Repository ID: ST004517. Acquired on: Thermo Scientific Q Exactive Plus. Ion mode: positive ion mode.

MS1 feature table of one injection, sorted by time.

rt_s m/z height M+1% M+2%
598 542.335 3.8e6 74 -
598 88.076 2.3e6 - -
598 536.660 1.5e6 79 -
598 546.352 7.0e5 - -
598 293.195 5.9e5 17 -
598 635.389 3.6e6 61 -
598 530.984 1.5e6 76 -
598 626.876 1.2e6 67 -
598 525.309 1.1e6 74 -
598 532.319 7.8e5 82 -
598 618.362 7.5e5 48 -
598 332.206 4.4e5 - -
599 407.278 4.0e6 25 -
599 429.604 8.0e5 72 -
599 451.269 6.8e5 37 -
599 476.212 6.1e5 24 -
599 539.656 4.3e5 - -
600 620.365 8.7e5 58 -
601 549.999 3.4e6 85 -
601 841.522 7.2e5 74 -
602 557.011 3.4e6 78 -
602 551.335 1.5e6 69 -
602 387.217 1.1e6 37 -
602 378.704 4.6e5 38 -
602 545.659 1.2e6 86 -
602 539.984 1.2e6 70 -
602 546.994 8.2e5 69 -
603 844.452 2.3e6 40 13
603 431.243 2.3e6 41 -
603 422.730 1.2e6 45 -
603 537.389 9.4e5 36 -
603 414.216 8.0e5 40 -
603 554.332 4.5e5 - -
604 570.351 4.0e6 81 -
604 576.026 4.0e6 88 -
604 564.675 2.9e6 89 -
604 657.402 2.4e6 66 -
604 444.280 2.2e6 58 -
604 648.889 9.1e5 64 -
604 438.604 6.1e5 75 -
604 863.535 5.8e5 94 -
604 423.758 5.6e5 42 -
604 640.375 5.6e5 72 -
604 428.015 5.5e5 40 -
604 424.009 4.6e5 - -
605 442.316 7.9e5 24 -
605 353.247 4.7e5 - -
606 566.011 1.5e6 76 -
606 560.335 1.3e6 80 -
606 554.661 9.5e5 91 -
606 642.378 7.9e5 57 -
606 571.686 3.8e6 82 -
606 473.282 6.6e5 36 -
607 384.295 2.2e6 21 -
607 426.320 1.9e6 27 -
607 799.570 1.1e6 48 -
607 561.670 1.1e6 65 -
607 451.791 9.8e5 53 -
607 452.042 9.1e5 - -
607 885.548 8.9e5 85 -
607 439.272 8.8e5 - -
607 337.252 6.2e5 29 -
608 585.026 4.4e6 77 -
608 590.701 4.4e6 93 -
608 579.350 3.0e6 81 -
608 817.580 2.1e6 53 17
608 431.276 1.8e6 25 -
608 367.268 1.4e6 19 -
608 434.765 1.3e6 39 -
608 453.279 1.1e6 66 -
608 439.021 9.6e5 39 -
608 435.016 8.7e5 - -
608 839.562 8.7e5 48 -
608 443.278 7.6e5 55 -
608 443.529 7.3e5 - -
608 447.785 6.4e5 - -
608 447.535 5.9e5 52 -
609 586.361 3.6e6 82 -
609 458.955 3.3e6 63 -
609 679.415 2.1e6 67 -
609 409.230 1.5e6 38 -
609 670.902 8.8e5 68 -
609 520.238 7.3e5 36 -
609 447.604 6.4e5 63 -
609 400.717 6.3e5 45 -
609 392.203 5.1e5 37 -
609 441.928 4.8e5 60 -
609 662.388 4.3e5 65 -
610 444.743 2.2e6 47 -
610 580.686 1.4e6 84 -
610 888.478 1.3e6 42 13
610 575.010 1.3e6 97 -
610 436.229 1.2e6 43 -
610 569.335 1.0e6 93 -
610 576.345 8.2e5 81 -
610 256.145 3.6e6 27 -
610 664.392 6.2e5 69 -
610 511.282 5.6e5 - -
610 195.635 5.5e5 - -
611 599.701 2.8e6 91 -
611 605.377 2.7e6 92 -
611 594.026 2.4e6 73 -
611 462.798 2.3e6 52 -
611 463.048 1.9e6 - -
611 450.028 1.3e6 47 -
611 445.771 1.0e6 53 -
611 454.535 1.0e6 31 -
611 450.279 1.0e6 - -
611 454.284 1.0e6 45 -
611 458.541 9.7e5 56 -
611 458.792 9.4e5 - -
611 446.022 9.1e5 11 -
611 907.561 4.8e5 108 -
611 523.373 4.5e5 - -
611 463.550 4.3e5 - -
612 119.085 8.4e5 8 -
612 398.274 4.5e5 23 -
613 473.630 3.3e6 71 -
613 601.037 2.8e6 99 -
613 701.428 1.3e6 65 -
613 595.361 1.1e6 80 -
613 467.955 8.4e5 - -
613 462.279 6.2e5 68 -
613 495.295 5.7e5 52 -
613 692.915 4.5e5 77 -
614 589.686 1.1e6 74 -
614 584.011 8.2e5 81 -
614 591.020 7.0e5 82 -
614 473.804 4.3e6 53 -
614 474.055 4.2e6 - -
614 461.285 1.3e6 - -
614 469.798 1.3e6 - -
614 474.556 9.7e5 - -
614 929.574 5.3e5 94 -
615 466.756 2.6e6 47 -
615 620.052 2.3e6 96 -
615 614.377 2.1e6 93 -
615 608.701 1.8e6 86 -
615 458.242 1.6e6 40 -
615 431.243 1.5e6 44 -
615 469.548 1.5e6 47 -
615 461.034 1.5e6 50 -
615 456.778 1.3e6 53 -
615 465.291 1.2e6 54 -
615 465.542 1.2e6 46 -
615 457.029 1.1e6 33 -
615 422.730 7.1e5 42 -
615 932.504 6.5e5 41 -
615 463.615 5.6e5 58 -
615 686.405 4.7e5 55 -
616 610.037 7.7e5 90 -
617 615.712 2.4e6 83 -
617 466.316 9.6e5 29 -
617 604.361 7.3e5 93 -
617 466.293 7.2e5 41 -
617 598.686 5.9e5 78 -
618 488.305 3.0e6 68 -
618 476.548 1.4e6 - -
618 482.630 9.4e5 86 -
618 723.441 8.2e5 65 -
618 476.954 7.9e5 53 -
618 605.695 6.8e5 72 -
618 471.279 5.7e5 73 -
618 460.246 5.4e5 48 -
618 564.264 4.7e5 34 -
618 485.061 4.3e6 - -
618 640.403 3.7e6 92 -
618 472.041 1.7e6 52 -
618 480.805 1.7e6 - -
618 629.052 1.6e6 104 -
618 472.292 1.6e6 20 -
618 634.727 1.6e6 91 -
618 480.554 1.5e6 55 -
618 476.298 1.5e6 55 -
618 467.784 1.4e6 55 -
618 468.035 1.4e6 20 -
618 623.376 1.3e6 92 -
618 485.563 9.8e5 - -
618 517.308 4.7e5 55 -
619 478.290 5.9e5 82 -
619 452.311 4.7e5 - -
620 630.387 1.9e6 89 -
620 477.550 8.2e5 - -
620 624.712 8.1e5 93 -
620 619.037 6.8e5 92 -
620 613.362 4.5e5 114 -
621 655.078 2.6e6 103 -
621 488.769 2.5e6 49 -
621 483.298 1.7e6 - -
621 480.256 1.2e6 50 -
621 477.301 9.3e5 48 -
622 502.981 3.2e6 76 -
622 491.561 2.1e6 56 -
622 483.047 2.0e6 49 -
622 487.555 1.9e6 - -
622 491.811 1.8e6 - -
622 453.256 1.8e6 47 -
622 479.042 1.7e6 23 -
622 478.791 1.7e6 54 -
622 487.304 1.6e6 57 -
